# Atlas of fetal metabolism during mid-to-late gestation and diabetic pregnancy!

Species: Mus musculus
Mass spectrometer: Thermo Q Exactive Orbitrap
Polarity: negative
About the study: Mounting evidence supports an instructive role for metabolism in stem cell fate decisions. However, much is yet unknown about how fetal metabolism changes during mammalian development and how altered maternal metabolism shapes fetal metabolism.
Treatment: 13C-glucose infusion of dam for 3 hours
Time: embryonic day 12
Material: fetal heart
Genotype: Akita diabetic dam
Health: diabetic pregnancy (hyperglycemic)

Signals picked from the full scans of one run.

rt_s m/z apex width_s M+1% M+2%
1103 166.934 5.8e4 13 - -
1103 99.041 5.7e4 35 - -
1103 122.948 5.1e4 21 - -
1103 250.939 5.1e4 28 - -
1103 100.979 4.7e4 38 - -
1103 188.973 4.7e4 21 - -
1103 633.292 4.7e4 31 61 -
1103 166.950 4.5e4 21 - -
1103 189.006 4.2e4 24 - -
1103 944.017 4.1e4 20 - -
1103 270.978 3.7e4 21 - -
1103 767.745 3.6e4 24 - -
1103 825.224 3.5e4 24 - -
1103 878.206 3.5e4 21 87 -
1103 163.993 3.4e4 24 - -
1103 719.426 3.2e4 21 - -
1103 970.678 3.0e4 31 - -
1103 310.934 3.0e4 27 - -
1103 205.006 2.8e4 17 - -
1103 248.996 2.7e4 13 - -
1103 141.021 2.7e4 24 - -
1103 166.970 2.5e4 24 - -
1103 272.018 2.4e4 21 - -
1103 224.082 1.9e4 456 - -
1103 717.445 1.9e4 13 - -
1103 163.014 1.7e4 17 - -
1103 107.049 1.6e4 628 - -
1107 187.954 2.0e5 24 22 -
1107 147.961 1.7e5 27 - -
1107 356.903 1.4e5 24 - -
1107 343.895 1.4e5 24 - -
1107 82.973 1.3e5 27 - -
1107 165.972 1.3e5 24 - -
1107 314.899 1.2e5 38 - -
1107 124.000 1.1e5 31 - -
1107 453.849 1.0e5 38 - -
1107 134.984 9.9e4 249 - -
1107 368.383 9.7e4 34 - -
1107 204.969 8.5e4 24 - -
1107 270.942 7.3e4 21 - -
1107 359.890 6.3e4 24 - -
1107 190.954 6.3e4 24 - -
1107 81.990 6.3e4 35 - -
1107 560.314 6.0e4 31 63 -
1107 643.795 5.3e4 31 - -
1107 182.897 5.2e4 86 - -
1107 256.926 5.1e4 21 - -
1107 183.983 4.7e4 17 - -
1107 99.005 3.7e4 48 - -
1107 165.013 3.6e4 24 - -
1107 180.960 3.5e4 21 - -
1107 449.859 3.5e4 34 - -
1107 383.888 3.4e4 31 - -
1107 399.883 3.4e4 31 - -
1107 732.424 3.4e4 24 - -
1107 202.951 3.3e4 17 - -
1107 294.920 3.1e4 17 - -
1107 149.977 3.0e4 24 - -
1107 143.990 2.9e4 21 - -
1107 125.979 1.5e4 24 - -
1110 228.956 7.8e4 27 - -
1110 150.961 6.7e4 24 - -
1110 143.031 6.3e4 41 - -
1110 772.742 4.8e4 27 - -
1110 100.970 4.2e4 55 - -
1110 160.963 3.9e4 55 - -
1110 140.958 3.7e4 35 - -
1110 295.404 3.3e4 34 - -
1110 100.975 3.2e4 31 - -
1110 184.951 2.9e4 85 - -
1110 185.033 2.8e4 24 - -
1110 182.979 2.6e4 218 - -
1110 246.961 2.2e4 96 - -
1110 810.727 2.2e4 34 - -
1110 188.901 2.1e4 17 - -
1110 115.050 1.8e4 138 - -
1114 100.988 1.2e5 31 - -
1114 101.011 1.1e5 35 - -
1114 726.746 1.0e5 14 - -
1114 673.763 9.4e4 14 - -
1114 567.800 8.5e4 17 - -
1114 587.795 6.2e4 14 - -
1114 662.772 4.5e4 17 - -
1114 852.712 3.7e4 31 - -
1117 375.868 1.8e5 14 - -
1117 628.768 1.6e5 14 - -
1117 840.697 1.5e5 14 - -
1117 620.782 1.2e5 14 - -
1117 734.733 8.6e4 14 - -
1117 500.823 6.6e4 14 - -
1117 100.989 4.1e4 38 - -
1117 134.960 1.7e4 21 - -
1121 456.833 2.0e5 17 - -
1121 522.804 1.6e5 17 - -
1121 562.797 9.3e4 14 - -
1121 146.985 5.7e4 35 - -
1121 293.898 4.5e4 17 - -
1121 394.859 4.2e4 14 - -
1121 312.874 4.2e4 17 - -
1121 328.887 3.8e4 17 - -
1121 359.869 3.5e4 14 - -
1121 372.877 3.1e4 17 - -
1121 212.957 2.9e4 28 - -
1124 288.895 2.0e5 24 - -
1124 472.807 1.3e5 14 - -
1124 538.778 1.2e5 14 - -
1124 554.752 9.6e4 14 - -
1124 516.796 7.6e4 14 - -
1124 410.833 4.8e4 17 - -
1124 266.913 4.0e4 31 - -
1124 253.905 3.9e4 24 - -
1124 204.880 2.2e4 20 - -
1127 178.933 1.2e5 34 - -
1127 187.933 1.2e5 31 - -
1127 570.726 9.4e4 14 - -
1127 488.781 8.9e4 17 - -
1127 440.801 7.8e4 17 - -
1127 182.937 7.2e4 41 - -
1127 532.770 6.5e4 17 - -
1127 328.848 5.8e4 27 - -
1127 676.690 5.7e4 10 - -
1127 388.851 5.5e4 21 - -
1127 450.787 5.0e4 17 - -
1127 138.921 3.3e4 31 - -
1127 344.861 2.8e4 24 - -
1127 920.566 2.4e4 14 - -
1127 309.872 2.1e4 24 - -
1127 428.804 2.0e4 17 - -
1127 282.902 1.8e4 17 - -
1131 382.817 2.3e5 27 - -
1131 116.972 1.3e5 10 - -
1131 116.954 9.1e4 14 - -
1131 426.806 8.5e4 24 - -
1131 548.744 7.5e4 24 - -
1131 504.754 5.6e4 20 - -
1131 466.760 5.4e4 41 - -
1131 183.028 5.1e4 76 - -
1131 384.815 4.8e4 24 - -
1131 692.664 4.3e4 14 - -
1131 106.992 4.0e4 31 - -
1131 708.637 3.7e4 14 - -
1131 814.602 3.4e4 17 - -
1131 670.682 3.2e4 14 - -
1131 138.983 2.9e4 21 - -
1131 184.987 2.8e4 244 - -
1131 830.575 2.6e4 28 - -
1131 488.806 2.6e4 14 - -
1131 550.742 2.5e4 17 - -
1131 180.988 2.5e4 55 - -
1131 588.698 2.2e4 35 - -
1131 626.692 2.1e4 14 - -
1134 464.762 2.0e5 38 - -
1134 404.825 1.1e5 31 - -
1134 564.718 8.5e4 41 - -
1134 586.700 6.0e4 31 - -
1134 400.789 5.8e4 41 - -
1134 158.949 5.4e4 31 - -
1134 269.879 4.9e4 24 - -
1134 306.866 4.2e4 27 - -
1134 284.885 3.9e4 27 - -
1134 125.003 3.4e4 34 - -
1134 566.716 3.1e4 41 - -
1134 846.549 3.1e4 31 - -
1134 180.951 3.0e4 31 - -
1134 114.979 2.8e4 31 - -
1134 648.699 2.7e4 28 - -
1134 325.846 2.3e4 31 - -
1134 203.928 2.1e4 17 - -
1134 952.512 1.8e4 14 - -
1134 176.938 1.4e4 65 - -
1138 398.791 2.1e5 41 - -
1138 116.945 1.4e5 24 - -
1138 161.956 1.4e5 27 - -
1138 222.923 1.3e5 38 - -
1138 116.954 1.3e5 20 - -
1138 238.897 1.2e5 24 - -
1138 442.781 1.1e5 41 - -
1138 116.954 1.1e5 31 - -
1138 285.853 8.8e4 17 - -
1138 244.931 8.4e4 31 - -
1138 262.903 7.3e4 31 - -
1138 203.907 6.9e4 27 - -
1138 116.941 6.2e4 28 - -
1138 602.674 5.9e4 41 - -
1138 664.674 4.7e4 38 - -
1138 72.962 4.6e4 31 - -
1138 100.963 4.5e4 38 - -
1138 97.963 4.4e4 21 - -
1138 163.935 4.3e4 31 - -
1138 194.907 4.3e4 24 - -
1138 360.835 4.1e4 34 - -
1138 520.728 4.1e4 38 - -
1138 160.927 4.1e4 28 - -
1138 686.656 4.0e4 24 - -
1138 138.946 3.9e4 24 - -
1138 444.779 3.2e4 38 - -
1138 130.974 3.1e4 24 - -
1138 116.948 3.0e4 38 - -
1138 179.909 2.9e4 20 - -
1138 116.965 2.9e4 34 - -
